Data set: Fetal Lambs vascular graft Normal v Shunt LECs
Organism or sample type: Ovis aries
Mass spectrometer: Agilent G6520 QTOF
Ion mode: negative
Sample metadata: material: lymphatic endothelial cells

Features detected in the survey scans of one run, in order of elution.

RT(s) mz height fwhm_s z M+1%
492 291.200 2.0e3 31 - -
492 1061.240 1.7e3 8 - -
492 731.558 1.7e3 107 - -
492 1022.398 1.6e3 6 - -
492 591.567 1.5e3 31 - -
492 828.396 1.5e3 34 - -
493 959.973 2.6e3 121 - -
493 878.423 1.6e3 17 - -
493 1005.985 1.5e3 32 - -
494 1176.154 2.1e3 10 - -
494 319.231 1.7e3 143 - -
496 1113.254 2.7e3 113 - -
496 1056.262 2.3e3 9 - -
496 938.344 1.6e3 6 - -
496 848.465 1.6e3 7 - -
496 1061.228 1.5e3 14 - -
497 1117.209 3.1e3 21 - -
497 672.676 2.2e3 132 - -
498 742.454 2.0e3 147 - -
499 174.828 5.8e3 106 - -
500 1138.342 3.8e3 129 - -
500 1008.014 2.0e3 149 - -
500 332.748 2.0e3 9 - -
500 1172.202 1.8e3 37 - -
501 883.446 2.6e3 21 - -
501 1024.277 2.4e3 18 - -
501 966.450 2.4e3 7 - -
501 910.495 1.8e3 7 - -
501 645.613 1.7e3 19 - -
501 849.458 1.6e3 18 - -
503 188.911 4.8e3 139 - -
503 320.933 2.3e3 78 - -
503 173.104 1.8e3 111 - -
504 186.914 4.7e3 138 - -
504 966.308 4.1e3 17 - -
504 647.537 3.5e3 9 - -
504 305.217 2.0e3 24 - -
504 848.490 1.9e3 14 - -
504 907.426 1.7e3 10 - -
504 144.066 1.6e3 111 - -
